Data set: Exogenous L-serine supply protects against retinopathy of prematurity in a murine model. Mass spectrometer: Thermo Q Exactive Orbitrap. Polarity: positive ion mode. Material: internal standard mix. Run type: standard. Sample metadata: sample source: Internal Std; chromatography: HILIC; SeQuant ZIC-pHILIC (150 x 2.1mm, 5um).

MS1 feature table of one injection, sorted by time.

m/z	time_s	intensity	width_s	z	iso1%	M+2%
183.101	421	7.3e3	33	-	-	-
391.283	421	7.2e3	17	-	-	-
114.069	421	7.0e3	280	-	-	-
187.143	421	6.9e3	27	-	-	-
224.044	421	6.4e3	28	-	-	-
150.066	422	1.0e4	48	-	-	-
208.118	422	8.0e3	15	-	-	-
93.045	422	7.9e3	17	-	-	-
120.056	422	7.4e3	12	-	-	-
127.123	422	6.1e3	24	-	-	-
631.803	423	9.3e3	13	-	-	-
134.117	423	7.0e3	53	-	-	-
135.087	423	6.7e3	47	-	-	-
200.127	423	6.3e3	13	-	-	-
105.954	425	5.7e4	11	-	-	-
123.084	425	4.8e4	79	-	-	-
282.047	425	1.0e4	100	-	-	-
242.972	425	9.4e3	72	-	-	-
220.990	425	8.9e3	101	-	-	-
179.063	425	7.8e3	104	-	-	-
198.123	425	6.1e3	12	-	-	-
78.956	425	6.0e3	17	-	-	-
139.123	426	4.6e4	5	-	-	-
95.061	426	4.6e4	9	-	-	-
136.087	426	4.0e4	11	-	-	-
99.067	426	3.5e4	8	-	-	-
151.097	426	3.1e4	8	-	-	-
149.082	426	2.8e4	9	-	-	-
137.045	426	2.4e4	21	-	-	-
163.097	426	2.0e4	7	-	-	-
137.071	426	1.3e4	9	-	-	-
164.081	426	1.2e4	12	-	-	-
206.102	426	9.3e3	19	-	-	-
161.082	426	9.0e3	8	-	-	-
166.072	426	8.0e3	12	-	-	-
89.035	427	5.3e4	5	-	-	-
116.082	427	4.9e4	9	-	-	-
115.087	427	4.8e4	5	-	-	-
103.087	427	4.7e4	5	1	9	-
131.081	427	4.2e4	11	-	-	-
156.076	427	4.0e4	8	-	-	-
154.097	427	3.7e4	5	-	-	-
138.066	427	3.6e4	11	-	-	-
170.092	427	3.3e4	7	-	-	-
145.097	427	2.9e4	12	-	-	-
167.092	427	2.8e4	8	-	-	-
123.066	427	2.6e4	8	-	-	-
153.077	427	2.6e4	4	-	-	-
115.050	427	2.6e4	13	-	-	-
100.040	427	2.6e4	9	-	-	-
129.066	427	2.4e4	5	-	-	-
179.092	427	2.3e4	7	-	-	-
99.092	427	2.0e4	5	-	-	-
193.108	427	2.0e4	12	-	-	-
143.081	427	2.0e4	7	-	-	-
141.065	427	1.8e4	11	-	-	-
165.076	427	1.8e4	19	-	-	-
147.076	427	1.6e4	5	-	-	-
138.102	427	1.6e4	8	-	-	-
132.076	427	1.4e4	8	-	-	-
139.061	427	1.4e4	15	-	-	-
194.103	427	1.1e4	8	-	-	-
156.149	427	1.0e4	131	-	-	-
150.078	427	9.1e3	9	-	-	-
105.070	427	8.1e3	34	-	-	-
183.076	430	8.6e3	16	-	-	-
211.070	431	2.1e4	14	-	-	-
343.130	431	6.4e3	14	-	-	-
125.096	431	6.4e3	9	-	-	-
447.395	431	6.2e3	8	-	-	-
145.013	433	4.3e4	28	-	-	-
153.134	433	1.3e4	17	-	-	-
88.458	433	8.5e3	22	-	-	-
177.127	433	8.1e3	50	-	-	-
189.040	433	7.9e3	16	-	-	-
142.050	433	7.8e3	325	-	-	-
235.168	433	6.2e3	10	-	-	-
152.948	433	6.2e3	11	-	-	-
200.073	433	6.2e3	41	-	-	-
177.119	434	1.5e4	7	-	-	-
78.357	434	1.1e4	27	-	-	-
263.081	434	9.9e3	46	-	-	-
172.041	434	9.0e3	69	-	-	-
382.876	434	8.2e3	29	-	-	-
238.914	434	6.4e3	29	-	-	-
282.051	434	6.1e3	14	-	-	-
83.061	435	5.5e4	5	-	-	-
751.563	435	1.3e4	49	-	-	-
127.104	435	1.2e4	13	-	-	-
158.102	435	8.2e3	17	-	-	-
144.065	435	8.1e3	172	-	-	-
353.834	435	8.0e3	26	-	-	-
574.720	435	7.6e3	9	-	-	-
150.079	436	2.9e4	5	-	-	-
204.043	436	1.4e4	38	-	-	-
157.258	436	8.9e3	30	-	-	-
133.995	436	8.2e3	26	-	-	-
69.893	436	7.6e3	62	-	-	-
120.081	438	3.1e4	20	-	-	-
199.116	438	2.8e4	17	-	-	-
236.915	438	2.6e4	180	-	-	-
113.097	438	1.6e4	13	-	-	-
186.057	438	1.4e4	836	-	-	-
84.672	438	1.3e4	69	-	-	-
326.843	438	1.1e4	26	-	-	-
292.120	438	8.8e3	48	-	-	-
133.997	438	8.6e3	9	-	-	-
173.109	438	8.1e3	14	-	-	-
244.190	438	7.7e3	29	-	-	-
187.152	438	6.9e3	7	-	-	-
78.326	438	6.7e3	21	-	-	-
364.163	438	6.2e3	9	-	-	-
145.014	439	4.0e4	25	-	-	-
166.086	439	3.3e4	21	-	-	-
110.073	439	2.7e4	16	-	-	-
127.098	439	2.6e4	20	-	-	-
170.064	439	2.4e4	246	-	-	-
100.094	439	2.3e4	17	-	-	-
750.560	439	2.2e4	238	-	-	-
365.047	439	1.9e4	36	-	-	-
191.110	439	1.6e4	120	-	-	-
315.299	439	1.4e4	21	-	-	-
255.086	439	1.3e4	20	-	-	-
663.452	439	1.2e4	52	-	-	-
242.104	439	1.2e4	34	-	-	-
343.174	439	1.2e4	13	-	-	-
78.357	439	1.1e4	25	-	-	-
139.075	439	1.0e4	14	-	-	-
69.893	439	8.7e3	17	-	-	-
100.646	439	8.3e3	9	-	-	-
153.090	439	8.3e3	76	-	-	-
221.843	439	7.3e3	41	-	-	-
283.044	439	7.2e3	85	-	-	-
175.465	439	7.2e3	12	-	-	-
123.080	439	6.3e3	28	-	-	-
150.079	440	3.0e4	9	-	-	-
236.050	440	2.6e4	18	-	-	-
89.055	440	1.8e4	14	-	-	-
157.086	440	1.5e4	25	-	-	-
83.059	440	1.4e4	14	-	-	-
219.073	440	1.2e4	16	-	-	-
350.076	440	1.0e4	14	-	-	-
279.060	440	9.8e3	12	-	-	-
417.164	440	9.8e3	13	-	-	-
214.068	440	9.2e3	7	-	-	-
136.075	440	8.2e3	73	-	-	-
462.153	440	8.0e3	16	-	-	-
197.091	440	7.7e3	8	-	-	-
229.142	440	7.6e3	41	-	-	-
244.092	440	7.3e3	12	-	-	-
316.283	440	6.7e3	16	-	-	-
181.121	440	6.6e3	16	-	-	-
359.024	440	6.0e3	54	-	-	-
198.095	442	4.9e4	17	-	-	-
174.106	442	3.6e4	16	-	-	-
127.089	442	1.7e4	17	-	-	-
179.106	442	7.2e3	40	-	-	-
905.819	442	7.0e3	17	-	-	-
172.133	442	6.6e3	22	-	-	-
629.044	442	6.0e3	7	-	-	-
130.111	443	2.0e4	16	-	-	-
116.082	443	1.0e4	27	-	-	-
97.065	443	9.0e3	122	-	-	-
88.458	443	8.5e3	17	-	-	-
721.643	443	8.1e3	24	-	-	-
389.165	443	7.9e3	11	-	-	-
212.164	443	7.7e3	28	-	-	-
208.117	443	7.0e3	18	-	-	-
827.618	443	7.0e3	8	-	-	-
144.951	444	3.9e4	17	-	-	-
247.166	444	1.2e4	241	-	-	-
111.060	444	1.1e4	13	-	-	-
221.844	444	9.6e3	29	-	-	-
111.103	444	8.7e3	9	-	-	-
128.075	444	7.8e3	14	-	-	-
122.106	446	1.3e4	16	-	-	-
84.673	446	1.1e4	25	-	-	-
100.645	446	7.9e3	77	-	-	-
115.537	446	7.8e3	36	-	-	-
574.735	446	6.1e3	6	-	-	-
211.104	447	7.7e3	55	-	-	-
119.070	448	3.9e4	13	-	-	-
71.050	448	2.0e4	13	-	-	-
279.086	448	1.4e4	12	-	-	-
99.092	448	9.6e3	72	-	-	-
168.029	448	6.4e3	50	-	-	-
101.060	449	2.6e4	17	-	-	-
125.090	449	1.5e4	105	-	-	-
221.083	449	7.7e3	10	-	-	-
163.097	449	6.5e3	19	-	-	-
159.062	451	5.3e4	14	-	-	-
83.050	452	2.4e4	17	-	-	-
261.076	452	6.3e3	8	-	-	-
105.953	453	5.9e4	12	-	-	-
106.062	453	2.4e4	15	-	-	-
109.076	453	1.4e4	95	-	-	-
175.052	453	1.1e4	11	-	-	-
265.002	453	9.4e3	143	-	-	-
244.092	453	7.1e3	64	-	-	-
269.106	453	6.1e3	16	-	-	-
177.057	453	6.0e3	24	-	-	-
213.072	455	6.3e3	37	-	-	-
141.077	455	6.2e3	15	-	-	-
126.128	456	7.1e3	55	-	-	-
200.058	457	1.4e4	76	-	-	-
135.060	457	1.1e4	12	-	-	-
128.045	457	8.5e3	42	-	-	-
189.073	457	7.7e3	9	-	-	-
224.044	457	7.0e3	30	-	-	-
276.107	457	6.9e3	80	-	-	-
474.892	457	6.7e3	57	-	-	-
140.959	457	6.5e3	25	-	-	-
152.948	457	6.2e3	12	-	-	-
263.037	459	4.9e4	182	-	-	-
153.134	459	1.3e4	15	-	-	-
227.011	459	1.2e4	12	-	-	-
216.034	459	6.5e3	20	-	-	-
168.112	459	6.0e3	23	-	-	-
123.117	459	6.0e3	39	-	-	-
135.087	460	8.2e3	29	-	-	-
185.117	460	7.9e3	37	-	-	-
78.357	460	6.2e3	22	-	-	-
391.959	462	1.2e4	38	-	-	-
169.133	462	7.9e3	68	-	-	-
145.133	462	6.3e3	50	-	-	-
252.996	463	6.6e3	26	-	-	-
515.412	463	6.3e3	27	-	-	-
293.062	463	6.1e3	15	-	-	-
137.045	464	5.4e4	16	-	-	-
133.105	464	7.1e3	57	-	-	-
122.008	464	6.4e3	20	-	-	-
155.154	466	4.6e4	23	-	-	-
206.024	466	2.0e4	157	-	-	-
145.013	467	4.4e4	19	-	-	-
230.053	467	2.8e4	70	-	-	-
220.990	467	9.2e3	43	-	-	-
231.065	467	7.9e3	17	-	-	-
196.884	467	7.3e3	65	-	-	-
204.013	467	6.3e3	26	-	-	-
307.043	468	1.7e4	14	-	-	-
263.109	468	1.7e4	18	-	-	-
323.000	468	1.3e4	162	-	-	-
257.954	468	9.0e3	34	-	-	-
90.055	468	9.0e3	23	-	-	-
273.039	468	8.6e3	29	-	-	-
125.096	468	7.2e3	35	-	-	-
174.038	468	6.4e3	23	-	-	-
108.081	468	6.1e3	15	-	-	-
179.063	468	6.0e3	47	-	-	-
128.070	470	5.1e4	224	-	-	-
230.049	470	2.1e4	157	-	-	-
170.087	470	1.4e4	13	-	-	-
241.127	470	8.3e3	11	-	-	-
172.042	470	7.0e3	18	-	-	-
183.101	470	6.6e3	64	-	-	-
274.931	470	6.5e3	57	-	-	-
189.040	470	6.3e3	33	-	-	-
388.340	470	6.0e3	10	-	-	-
234.911	471	7.0e3	14	-	-	-
286.041	471	6.0e3	25	-	-	-
160.096	473	1.1e4	36	-	-	-
163.038	474	1.0e4	14	-	-	-
113.046	474	7.8e3	61	-	-	-
144.950	475	4.5e4	14	-	-	-
324.844	475	2.3e4	73	-	-	-
146.947	475	2.0e4	12	-	-	-
126.077	475	7.4e3	73	-	-	-
173.080	475	6.4e3	42	-	-	-
122.008	478	6.5e3	30	-	-	-
92.126	480	3.2e4	10	-	-	-
137.082	480	9.7e3	49	-	-	-
92.094	481	3.6e4	10	-	-	-
177.127	481	6.9e3	26	-	-	-
145.097	481	6.7e3	28	-	-	-
141.102	481	6.5e3	42	-	-	-
217.095	482	4.1e4	16	-	-	-
387.135	482	6.2e3	43	-	-	-
259.118	484	1.1e4	19	-	-	-
306.180	484	9.5e3	16	-	-	-
84.672	484	7.3e3	11	-	-	-
135.088	484	7.0e3	10	-	-	-
88.458	484	6.8e3	14	-	-	-
242.066	484	6.4e3	11	-	-	-
266.074	484	6.2e3	16	-	-	-
146.948	485	1.7e4	11	-	-	-
199.056	485	1.0e4	19	-	-	-
223.074	485	1.0e4	19	-	-	-
138.122	485	1.0e4	12	-	-	-
161.100	485	9.3e3	12	-	-	-
170.153	485	8.2e3	39	-	-	-
473.319	485	6.6e3	44	-	-	-
343.175	485	6.5e3	9	-	-	-
129.054	485	6.3e3	55	-	-	-
69.892	485	6.3e3	16	-	-	-
112.076	486	9.1e3	69	-	-	-
137.112	488	1.1e4	16	-	-	-
125.096	488	6.2e3	15	-	-	-
322.846	489	1.9e4	156	-	-	-
115.087	489	1.7e4	23	-	-	-
122.058	489	1.0e4	14	-	-	-
173.080	489	7.1e3	27	-	-	-
343.130	489	7.0e3	51	-	-	-
145.013	490	4.3e4	12	-	-	-
122.105	490	1.3e4	43	-	-	-
207.098	490	1.2e4	15	-	-	-
316.283	490	7.0e3	16	-	-	-
200.073	490	6.9e3	28	-	-	-
78.985	490	6.5e3	14	-	-	-
156.961	490	6.5e3	7	-	-	-
210.898	492	1.2e4	158	-	-	-
132.065	492	8.5e3	65	-	-	-
123.117	492	7.1e3	20	-	-	-
165.059	492	6.8e3	67	-	-	-
69.893	492	6.1e3	26	-	-	-
144.949	493	3.2e4	19	-	-	-
122.097	493	1.4e4	11	-	-	-
107.086	493	7.6e3	70	-	-	-
147.076	493	7.3e3	76	-	-	-
286.041	493	6.7e3	20	-	-	-
78.357	496	7.5e3	46	-	-	-
213.072	496	6.8e3	18	-	-	-
83.061	497	4.2e4	19	-	-	-
78.956	497	8.6e3	63	-	-	-
128.953	499	5.5e4	25	-	-	-
278.902	499	1.2e4	19	-	-	-
83.050	499	6.9e3	30	-	-	-
293.062	499	6.8e3	33	-	-	-
116.002	499	6.6e3	16	-	-	-
400.886	499	6.5e3	18	-	-	-
144.927	500	2.5e4	29	-	-	-
316.978	500	2.0e4	172	-	-	-
157.169	500	1.9e4	444	-	-	-
371.161	500	1.5e4	68	-	-	-
391.959	500	1.1e4	26	-	-	-
251.031	500	9.9e3	23	-	-	-
218.935	500	9.9e3	26	-	-	-
235.168	500	9.4e3	111	-	-	-
203.052	500	9.0e3	63	-	-	-
199.984	500	6.8e3	29	-	-	-
96.958	500	6.6e3	14	-	-	-
257.954	500	6.3e3	18	-	-	-
136.063	501	4.5e4	14	-	-	-
282.047	501	1.1e4	85	-	-	-
112.112	501	7.8e3	38	-	-	-
144.102	501	7.7e3	34	-	-	-
205.096	503	5.9e4	15	-	-	-
89.055	503	5.3e4	15	-	-	-
150.066	503	1.7e4	16	-	-	-
167.086	503	1.3e4	13	-	-	-
127.075	503	8.0e3	60	-	-	-
231.065	503	7.3e3	31	-	-	-
111.117	503	6.6e3	107	-	-	-
149.082	503	6.3e3	16	-	-	-
447.345	503	6.2e3	12	-	-	-
146.060	504	9.5e3	18	-	-	-
227.078	504	8.5e3	11	-	-	-
188.127	505	4.0e4	19	-	-	-
121.081	505	2.2e4	12	-	-	-
153.998	505	1.1e4	9	-	-	-
162.075	505	8.9e3	19	-	-	-
223.074	507	6.1e3	11	-	-	-
139.088	508	4.1e4	13	-	-	-
145.013	510	4.2e4	28	-	-	-
217.095	510	3.5e4	16	-	-	-
186.952	510	3.5e4	13	-	-	-
91.114	510	2.2e4	15	-	-	-
209.012	510	2.1e4	12	-	-	-
180.981	510	1.8e4	11	-	-	-
161.100	510	1.2e4	13	-	-	-
210.929	510	1.2e4	13	-	-	-
167.986	510	8.2e3	9	-	-	-
183.082	511	5.1e4	15	-	-	-
178.985	511	3.2e4	15	-	-	-
214.983	511	1.9e4	13	-	-	-
164.970	511	1.7e4	13	-	-	-
259.118	511	1.4e4	16	-	-	-
188.947	511	1.3e4	12	-	-	-
249.059	511	1.1e4	11	-	-	-
115.964	511	1.0e4	8	-	-	-
158.985	511	8.3e3	11	-	-	-
353.834	511	6.8e3	29	-	-	-
82.052	512	3.0e4	15	-	-	-
141.983	512	2.5e4	13	-	-	-
165.990	512	2.1e4	11	-	-	-
156.990	512	1.9e4	13	-	-	-
194.996	512	1.5e4	11	-	-	-
137.112	512	1.5e4	12	-	-	-
222.949	512	1.2e4	13	-	-	-
224.907	512	1.1e4	16	-	-	-
303.081	512	1.0e4	7	-	-	-
94.065	512	9.8e3	133	-	-	-
216.978	512	9.6e3	12	-	-	-
90.104	512	9.4e3	12	-	-	-
69.893	512	8.5e3	31	-	-	-
199.056	512	7.8e3	15	-	-	-
228.051	512	7.3e3	7	-	-	-
115.537	512	7.2e3	53	-	-	-
184.063	512	6.9e3	9	-	-	-
379.166	512	6.9e3	8	-	-	-
663.451	512	6.8e3	23	-	-	-
